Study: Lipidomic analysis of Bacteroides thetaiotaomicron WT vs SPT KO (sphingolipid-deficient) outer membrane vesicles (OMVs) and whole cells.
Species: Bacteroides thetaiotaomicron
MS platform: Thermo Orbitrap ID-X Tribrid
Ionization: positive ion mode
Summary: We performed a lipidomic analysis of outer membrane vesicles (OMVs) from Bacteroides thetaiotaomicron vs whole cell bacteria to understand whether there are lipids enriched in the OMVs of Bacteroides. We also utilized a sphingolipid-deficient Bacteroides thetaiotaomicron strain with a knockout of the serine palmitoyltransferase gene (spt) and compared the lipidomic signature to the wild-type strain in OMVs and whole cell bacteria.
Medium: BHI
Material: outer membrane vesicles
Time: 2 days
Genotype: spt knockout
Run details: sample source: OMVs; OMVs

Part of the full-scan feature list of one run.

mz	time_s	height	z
734.800	822	9.3e4	-
381.898	822	5.8e4	-
237.164	822	5.4e4	-
289.925	822	6.7e4	-
770.775	822	5.2e4	-
829.748	822	6.2e4	-
825.744	822	6.0e4	-
673.782	822	5.1e4	-
384.868	823	7.8e4	-
814.771	823	5.7e4	-
838.760	823	5.2e4	-
720.784	823	1.5e5	-
497.841	823	1.2e5	-
590.827	823	1.1e5	-
918.729	823	6.5e4	-
590.885	823	5.2e4	-
679.799	824	5.2e4	-
1061.681	824	5.1e4	-
554.855	824	7.8e4	-
322.898	824	7.8e4	-
522.839	825	2.1e5	-
824.742	825	5.5e4	-
733.783	825	5.4e4	-
684.813	825	9.3e4	-
262.923	826	6.4e4	-
695.786	826	5.1e4	-
658.814	826	1.0e5	-
360.865	826	5.7e4	-
981.882	827	6.0e4	-
512.416	827	5.1e4	-
390.885	829	5.7e4	-
564.827	829	5.5e4	-
435.870	831	7.4e4	-
565.828	832	6.3e4	-
434.882	833	8.8e4	-
298.894	834	5.7e4	-
305.912	835	5.8e4	-
367.883	836	8.5e4	-
409.871	836	5.3e4	-
471.841	837	9.9e4	-
539.829	837	6.3e4	-
601.799	840	6.1e4	-
341.883	841	5.5e4	-
299.895	842	1.2e5	-
403.854	843	8.8e4	-
273.896	843	5.5e4	-
1276.354	843	2.8e5	1
1281.351	843	9.2e4	1
429.853	846	1.5e5	-
488.831	846	5.8e4	-
533.812	847	5.9e4	-
420.844	847	5.3e4	-
1273.004	848	7.7e4	-
559.811	849	8.8e4	-
313.911	850	7.4e4	-
249.918	851	1.0e5	-
245.923	851	1.2e5	-
446.843	851	9.0e4	-
576.801	851	6.3e4	-
638.772	851	5.2e4	-
231.908	852	1.9e5	-
280.924	852	6.2e4	-
393.892	852	1.0e5	-
277.950	852	8.2e4	-
522.830	852	6.5e4	-
407.908	852	5.8e4	-
263.934	852	1.8e5	-
443.869	852	9.5e4	-
508.814	852	7.3e4	-
389.897	852	6.9e4	-
491.824	853	2.2e5	1
361.866	853	1.3e5	-
375.882	853	1.3e5	-
465.824	853	9.6e4	-
379.876	853	6.9e4	-
479.840	853	6.1e4	-
335.866	853	5.7e4	-
457.885	853	5.4e4	-
505.839	853	1.9e5	1
621.782	853	1.0e5	-
519.855	853	8.7e4	-
573.827	853	7.1e4	-
595.783	853	6.1e4	-
635.798	854	8.0e4	-
751.740	854	6.4e4	-
547.828	854	5.8e4	-
330.896	854	5.1e4	-
260.959	854	3.4e5	-
440.894	854	1.9e5	-
542.821	854	1.6e5	-
310.936	854	1.5e5	-
672.779	854	1.1e5	-
229.937	854	8.4e4	1
492.842	854	7.9e4	-
609.798	854	6.3e4	-
765.756	854	5.2e4	-
556.837	855	1.8e5	-
516.822	855	1.4e5	-
802.737	855	6.5e4	-
506.858	855	5.9e4	-
426.879	855	3.1e5	-
604.792	855	2.2e5	-
404.933	855	5.5e4	-
549.829	855	5.2e4	-
515.835	855	5.2e4	-
376.902	856	2.2e5	-
578.792	856	1.6e5	-
386.864	856	1.4e5	-
852.724	856	6.7e4	-
478.826	856	6.1e4	-
348.869	856	6.1e4	-
878.723	856	5.9e4	-
816.753	856	5.7e4	-
400.938	856	5.4e4	-
752.759	856	5.3e4	-
324.952	856	5.1e4	-
618.807	856	2.7e5	-
386.923	856	2.6e5	1
748.765	856	1.5e5	-
734.750	856	1.1e5	-
646.780	856	9.0e4	-
686.795	856	8.2e4	-
762.781	856	7.1e4	-
390.917	856	1.5e5	-
570.852	856	1.0e5	-
243.952	856	5.6e4	-
580.814	856	5.2e4	-
516.880	857	1.9e5	-
362.885	857	1.6e5	-
708.750	857	7.5e4	-
273.955	857	6.0e4	-
598.800	857	5.5e4	-
567.814	857	5.1e4	-
448.834	857	3.2e5	-
256.965	857	1.6e5	-
632.823	857	1.6e5	1
274.975	857	1.2e5	-
660.795	857	9.7e4	-
1258.989	857	9.4e4	1
454.910	857	8.2e4	-
646.838	857	6.6e4	-
1274.008	857	6.4e4	-
202.934	857	6.3e4	-
666.787	857	5.2e4	-
1245.976	857	5.1e4	-
318.876	858	3.4e5	-
592.808	858	2.2e5	1
552.793	858	7.0e4	-
489.853	858	7.0e4	-
373.910	858	5.7e4	-
606.823	858	1.5e5	-
722.766	858	9.5e4	-
682.751	858	6.2e4	-
476.865	858	2.6e5	-
1244.973	858	6.5e4	-
336.886	858	5.9e4	-
530.837	859	1.4e5	-
544.853	859	8.3e4	-
632.793	859	5.5e4	-
566.808	859	1.0e5	-
696.766	859	5.9e4	-
292.877	859	5.4e4	-
619.794	859	5.3e4	-
736.781	859	5.3e4	-
232.928	860	8.8e4	-
620.839	860	6.7e4	-
350.902	861	7.6e4	-
436.851	861	1.8e5	-
422.835	861	1.1e5	-
634.796	861	6.0e4	-
540.809	861	5.8e4	-
454.851	861	5.6e4	-
580.824	862	6.2e4	-
964.542	862	5.9e4	-
346.908	862	1.9e5	-
490.881	862	1.0e5	-
450.866	863	1.1e5	-
504.838	863	7.1e4	-
400.879	864	1.8e5	-
414.895	866	1.1e5	1
482.882	866	5.4e4	-
324.893	866	5.1e4	-
468.867	867	6.8e4	-
338.909	867	5.3e4	-
278.233	872	7.0e4	-
246.206	876	6.5e4	-
